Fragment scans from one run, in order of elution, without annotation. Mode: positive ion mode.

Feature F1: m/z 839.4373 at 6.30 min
(839.439 100)
(837.495 2)
(760.550 3)
(759.548 6)
(739.506 5)
(738.505 8)
(737.509 6)
(720.493 6)
(719.493 11)
(493.321 1)
(480.230 1)
(437.271 1)
(382.205 2)
(328.188 1)
(267.165 1)
(257.253 1)
(255.237 4)
(227.124 1)
(177.113 3)
(117.088 1)
(113.058 1)
(103.060 1)

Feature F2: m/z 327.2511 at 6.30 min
(327.254 100)
(311.251 4)
(297.062 7)
(269.215 6)
(240.133 4)
(235.198 11)
(209.190 5)
(162.099 11)
(161.099 12)
(147.115 10)
(121.940 4)
(120.062 13)

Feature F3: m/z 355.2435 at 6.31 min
(355.244 100)
(353.350 16)
(353.262 13)
(350.333 11)
(349.322 11)
(332.760 13)
(331.299 37)
(314.297 6)
(313.300 11)
(296.144 8)
(285.189 13)
(283.153 13)
(279.235 10)
(272.248 8)
(229.203 10)
(209.157 11)
(185.128 6)
(178.102 9)
(177.092 40)
(147.114 14)
(131.085 9)
(95.014 8)

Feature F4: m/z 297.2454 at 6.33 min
(295.222 9)
(280.235 28)
(279.231 100)
(279.098 9)
(263.241 10)
(262.212 9)
(261.257 14)
(257.245 11)
(241.087 10)
(225.038 8)
(193.153 8)
(193.127 10)
(191.135 12)
(189.129 10)
(179.139 9)
(169.119 61)
(135.114 10)
(127.070 11)
(125.092 8)
(109.099 13)
(97.098 9)
(91.061 17)

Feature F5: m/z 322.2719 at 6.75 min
(322.272 100)
(173.138 10)

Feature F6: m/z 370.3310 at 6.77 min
(370.335 100)
(368.194 10)
(352.332 22)
(310.274 9)
(309.280 29)
(299.249 12)
(268.262 15)
(265.206 15)
(263.248 13)
(236.113 8)
(228.130 8)
(163.107 6)
(157.109 13)
(106.084 59)
(95.083 12)
(88.075 28)

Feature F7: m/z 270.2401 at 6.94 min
(247.225 43)
(247.193 3)
(231.220 4)
(230.218 3)
(229.216 100)
(228.743 3)
(212.207 9)
(211.208 43)
(205.198 5)
(181.193 4)
(159.140 4)
(139.113 4)
(109.106 4)
(103.076 4)
(83.085 3)

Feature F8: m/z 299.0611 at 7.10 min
(299.061 100)
(285.025 10)
(284.046 3)
(283.024 24)
(266.994 6)
(265.015 25)
(256.263 9)
(256.231 13)
(249.056 11)
(245.032 21)
(237.219 9)
(225.113 11)
(215.090 9)
(209.010 13)
(197.199 13)
(133.155 4)
(109.105 17)
(108.090 9)
(83.087 17)

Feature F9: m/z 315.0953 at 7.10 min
(313.274 100)
(313.178 5)
(302.062 5)
(301.064 34)
(300.062 63)
(299.063 61)
(285.020 11)
(284.032 6)
(283.031 11)
(268.994 3)
(268.001 5)
(267.000 5)
(257.261 3)
(225.043 4)
(165.173 4)
(135.111 3)
(109.103 3)

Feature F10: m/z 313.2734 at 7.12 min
(313.273 100)
(311.299 1)
(301.065 4)
(300.063 5)
(299.061 22)
(283.028 6)
(282.052 1)
(281.051 2)
(268.974 2)
(267.994 1)
(267.019 1)
(266.994 2)
(257.247 5)
(256.978 1)
(249.986 1)
(239.239 2)
(225.037 3)
(207.031 1)
(131.116 1)
(109.103 2)
(97.097 1)
(95.082 2)

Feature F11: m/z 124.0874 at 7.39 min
(124.088 100)
(124.038 38)
(123.095 12)

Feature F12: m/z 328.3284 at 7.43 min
(328.324 100)
(312.290 17)
(311.302 26)
(267.128 11)
(257.265 13)
(256.255 34)
(248.245 17)
(207.071 23)
(166.120 19)
(153.125 16)
(123.117 18)
(116.072 28)
(115.041 13)
(109.102 22)
(90.092 22)

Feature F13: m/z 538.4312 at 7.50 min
(538.430 19)
(535.385 3)
(522.406 7)
(521.399 18)
(284.268 24)
(283.263 100)
(243.138 4)
(177.110 4)
(133.081 6)
(97.099 3)
(93.072 3)

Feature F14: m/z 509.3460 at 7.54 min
(509.344 100)
(507.371 6)
(507.321 4)
(493.410 15)
(451.363 4)
(363.191 2)
(343.325 3)
(339.191 2)
(299.263 2)
(283.172 4)
(267.121 2)
(257.243 2)
(240.157 2)
(239.229 3)
(221.135 2)
(207.131 2)
(197.076 3)
(177.111 3)
(175.098 2)
(133.089 4)
(123.116 2)
(118.083 2)

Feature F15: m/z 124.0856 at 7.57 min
(124.087 100)
(107.049 6)

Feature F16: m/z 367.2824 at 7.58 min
(367.284 100)
(365.344 3)
(365.260 11)
(362.368 3)
(352.302 9)
(345.209 17)
(337.161 12)
(239.006 8)
(228.137 15)
(217.053 9)
(194.089 11)
(165.095 12)
(161.131 5)
(97.100 17)
(95.090 13)
(95.048 11)

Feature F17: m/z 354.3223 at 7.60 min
(354.317 100)
(349.305 7)
(333.303 22)
(332.304 40)
(331.306 92)
(313.292 29)
(303.268 10)
(295.287 10)
(281.098 5)
(267.278 9)
(247.197 9)
(165.164 6)
(155.109 9)
(147.083 9)
(145.102 8)
(130.075 8)
(129.091 10)
(123.108 10)
(117.074 5)
(111.059 7)
(99.061 8)
(95.015 5)

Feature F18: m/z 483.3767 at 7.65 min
(483.382 100)
(481.368 19)
(480.375 3)
(480.338 5)
(464.422 4)
(447.384 3)
(446.374 3)
(441.327 3)
(436.372 3)
(425.346 3)
(423.250 5)
(340.287 4)
(325.205 3)
(311.297 7)
(283.270 3)
(283.108 3)
(259.142 4)
(201.030 4)
(167.110 3)
(125.104 3)
(123.042 3)
(97.101 3)

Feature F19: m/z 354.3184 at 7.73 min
(354.318 91)
(352.205 7)
(349.316 4)
(332.306 26)
(331.303 100)
(329.275 4)
(314.298 6)
(313.288 7)
(310.132 4)
(295.292 7)
(269.215 5)
(253.242 6)
(197.142 7)
(175.151 4)
(167.065 9)
(157.104 5)
(149.098 8)
(131.094 6)
(117.072 12)
(99.062 19)
(99.044 6)
(97.046 7)

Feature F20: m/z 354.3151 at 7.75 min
(352.339 6)
(351.294 6)
(350.215 4)
(349.312 10)
(345.800 5)
(335.327 5)
(333.317 9)
(332.310 27)
(331.358 6)
(331.303 100)
(313.290 16)
(295.280 9)
(295.152 4)
(250.262 4)
(148.088 5)
(131.096 7)
(125.078 4)
(121.067 4)
(101.044 6)
(99.081 5)
(99.061 5)
(97.099 4)

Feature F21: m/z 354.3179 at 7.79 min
(354.318 100)
(352.253 4)
(349.315 8)
(341.319 6)
(333.304 9)
(332.307 33)
(331.300 92)
(314.295 5)
(313.299 9)
(308.149 3)
(295.291 7)
(253.250 4)
(249.225 5)
(187.146 8)
(147.085 4)
(139.152 4)
(121.071 5)
(117.072 9)
(99.061 5)
(83.034 4)
(79.017 3)
(75.024 4)

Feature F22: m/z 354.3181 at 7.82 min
(354.320 100)
(350.329 8)
(349.313 23)
(334.224 7)
(333.307 10)
(332.311 24)
(331.302 84)
(314.296 21)
(313.295 29)
(312.324 5)
(276.163 5)
(269.240 7)
(267.162 7)
(254.143 6)
(225.096 5)
(177.134 7)
(147.073 9)
(145.107 6)
(143.105 5)
(141.104 8)
(131.089 7)
(95.029 8)

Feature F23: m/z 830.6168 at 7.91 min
(830.618 58)
(827.562 4)
(813.592 4)
(813.527 4)
(377.222 3)
(312.297 16)
(311.295 100)
(235.131 4)
(211.092 3)
(185.155 4)
(178.115 3)
(177.114 4)
(167.149 3)
(133.089 3)

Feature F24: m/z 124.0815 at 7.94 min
(124.194 1)
(124.087 100)
(124.037 13)

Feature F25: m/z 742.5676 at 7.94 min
(742.565 43)
(726.559 5)
(312.297 20)
(311.293 100)
(177.111 6)
(133.087 3)
(89.059 4)

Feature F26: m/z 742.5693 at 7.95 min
(742.570 34)
(726.554 4)
(725.547 7)
(313.300 3)
(312.299 19)
(311.294 100)
(133.086 3)
(117.089 3)

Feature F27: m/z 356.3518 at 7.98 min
(354.317 96)
(354.280 18)
(349.315 14)
(332.306 34)
(331.306 75)
(313.297 69)
(300.187 17)
(293.255 18)
(284.295 100)
(281.175 14)
(254.105 15)
(191.176 14)
(168.045 13)
(147.083 14)
(135.079 12)
(133.084 12)
(127.060 11)
(113.078 14)
(101.042 26)
(100.070 22)
(97.047 18)
(95.091 19)

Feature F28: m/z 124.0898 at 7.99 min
(124.087 100)
(124.037 14)
(123.089 3)

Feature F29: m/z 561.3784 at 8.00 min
(561.373 100)
(559.388 5)
(547.406 6)
(523.393 3)
(523.349 5)
(517.298 4)
(513.295 6)
(505.037 3)
(463.409 4)
(389.258 5)
(369.265 4)
(349.281 4)
(249.114 16)
(209.077 6)
(195.137 4)
(131.073 5)

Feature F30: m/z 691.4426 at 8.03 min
(691.439 100)
(689.478 7)
(688.472 5)
(655.483 5)
(506.366 5)
(505.344 8)
(503.326 6)
(481.346 7)
(435.197 5)
(359.282 5)
(357.212 5)
(325.160 5)
(317.135 5)
(312.307 8)
(300.173 5)
(251.124 6)
(216.807 4)
(209.073 19)
(199.173 5)
(186.123 6)
(133.088 5)
(101.074 8)

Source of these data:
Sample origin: Homo sapiens
Instrument: maXis
Preparation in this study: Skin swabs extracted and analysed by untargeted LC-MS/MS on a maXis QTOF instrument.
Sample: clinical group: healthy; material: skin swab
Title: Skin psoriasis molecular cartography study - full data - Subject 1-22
